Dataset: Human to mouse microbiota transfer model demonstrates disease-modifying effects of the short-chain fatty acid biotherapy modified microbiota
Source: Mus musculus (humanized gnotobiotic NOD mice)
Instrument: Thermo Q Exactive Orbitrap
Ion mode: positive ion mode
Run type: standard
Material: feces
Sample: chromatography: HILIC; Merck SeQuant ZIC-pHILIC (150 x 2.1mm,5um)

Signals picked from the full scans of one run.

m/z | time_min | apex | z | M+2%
100.0896 | 5.25 | 5.6e5 | - | -
100.0512 | 5.25 | 4.8e5 | - | -
102.0817 | 5.25 | 3.3e5 | - | -
226.1079 | 5.25 | 1.8e5 | - | -
229.1552 | 5.25 | 1.0e5 | - | -
114.0664 | 5.25 | 1.0e5 | - | -
186.1239 | 5.26 | 2.6e5 | - | -
380.8754 | 5.26 | 1.9e5 | - | -
128.0708 | 5.26 | 1.9e5 | - | -
234.1856 | 5.26 | 1.6e5 | - | -
173.1290 | 5.26 | 1.5e5 | - | -
144.0657 | 5.26 | 1.4e5 | - | -
355.2232 | 5.26 | 1.3e5 | - | -
398.1603 | 5.26 | 1.1e5 | - | -
226.9047 | 5.26 | 1.1e5 | - | -
202.9221 | 5.28 | 2.8e5 | - | -
130.9668 | 5.28 | 1.9e5 | - | -
145.9858 | 5.28 | 1.6e5 | - | -
165.0661 | 5.28 | 1.2e5 | - | -
117.0658 | 5.28 | 8.9e4 | - | -
141.1025 | 5.29 | 3.9e5 | - | -
268.8932 | 5.29 | 3.2e5 | - | -
157.0861 | 5.29 | 2.7e5 | - | -
287.1619 | 5.29 | 2.6e5 | - | -
462.3512 | 5.29 | 2.2e5 | - | -
204.0867 | 5.29 | 1.6e5 | - | -
253.9238 | 5.29 | 1.5e5 | - | -
362.0232 | 5.29 | 1.1e5 | - | -
332.1863 | 5.29 | 9.8e4 | - | -
395.2159 | 5.29 | 9.8e4 | - | -
147.0919 | 5.31 | 1.9e5 | - | -
195.1526 | 5.31 | 1.4e5 | - | -
129.0912 | 5.31 | 1.2e5 | - | -
186.1492 | 5.31 | 1.0e5 | - | -
162.0586 | 5.31 | 9.6e4 | - | -
121.0736 | 5.32 | 2.3e5 | - | -
124.0759 | 5.32 | 9.9e4 | - | -
148.0395 | 5.34 | 2.0e5 | - | -
296.0520 | 5.34 | 1.5e5 | - | -
343.3069 | 5.34 | 1.3e5 | - | -
158.0815 | 5.36 | 3.6e5 | - | -
410.3377 | 5.36 | 9.7e4 | - | -
597.2103 | 5.37 | 2.9e5 | - | -
121.0784 | 5.37 | 2.5e5 | - | -
319.8955 | 5.37 | 1.5e5 | - | -
183.0656 | 5.37 | 1.3e5 | - | -
548.8663 | 5.37 | 1.3e5 | - | -
570.8487 | 5.37 | 1.1e5 | - | -
230.1392 | 5.37 | 8.9e4 | - | -
526.8841 | 5.39 | 2.2e5 | - | -
288.1434 | 5.39 | 1.5e5 | - | -
144.0447 | 5.39 | 1.3e5 | - | -
349.7668 | 5.39 | 9.4e4 | - | -
123.0807 | 5.39 | 8.9e4 | - | -
121.0739 | 5.40 | 2.1e5 | - | -
212.9362 | 5.40 | 1.5e5 | - | -
290.8847 | 5.40 | 1.2e5 | - | -
390.3139 | 5.40 | 9.5e4 | - | -
255.0657 | 5.42 | 2.3e5 | - | -
128.1072 | 5.42 | 1.1e5 | - | -
137.9841 | 5.42 | 9.0e4 | - | -
178.1232 | 5.42 | 8.9e4 | - | -
121.0501 | 5.43 | 2.1e5 | - | -
85.0285 | 5.43 | 1.0e5 | - | -
190.0503 | 5.45 | 4.0e5 | - | -
103.0866 | 5.45 | 1.5e5 | - | -
424.8653 | 5.45 | 1.1e5 | - | -
138.0805 | 5.45 | 9.7e4 | - | -
212.0749 | 5.45 | 9.6e4 | - | -
287.0554 | 5.47 | 4.5e5 | - | -
632.8477 | 5.47 | 9.3e4 | - | -
134.0601 | 5.47 | 8.9e4 | - | -
252.9286 | 5.48 | 1.9e5 | - | -
166.0892 | 5.48 | 1.5e5 | - | -
360.1812 | 5.50 | 1.1e5 | - | -
203.1074 | 5.50 | 9.5e4 | - | -
160.0761 | 5.51 | 3.7e5 | - | -
255.9708 | 5.51 | 2.1e5 | - | -
131.1627 | 5.51 | 8.9e4 | - | -
257.9701 | 5.53 | 3.8e5 | - | -
127.0392 | 5.53 | 1.3e5 | - | -
358.9186 | 5.53 | 1.1e5 | - | -
220.0609 | 5.53 | 1.0e5 | - | -
287.1393 | 5.54 | 4.6e5 | - | -
165.0550 | 5.54 | 9.6e4 | - | -
146.1178 | 5.56 | 1.1e5 | - | -
114.0552 | 5.56 | 8.9e4 | - | -
121.0578 | 5.58 | 1.7e5 | - | -
129.1024 | 5.59 | 2.1e5 | - | -
137.0712 | 5.61 | 3.4e5 | - | -
208.0973 | 5.62 | 5.7e5 | - | -
138.0759 | 5.64 | 9.4e4 | - | -
340.3026 | 5.65 | 1.6e5 | - | -
138.1027 | 5.65 | 1.0e5 | - | -
456.3529 | 5.67 | 1.0e5 | - | -
185.0561 | 5.69 | 3.3e5 | - | -
340.2264 | 5.69 | 1.3e5 | - | -
226.9051 | 5.69 | 1.0e5 | - | -
340.2169 | 5.70 | 1.9e5 | - | -
107.0703 | 5.70 | 1.1e5 | - | -
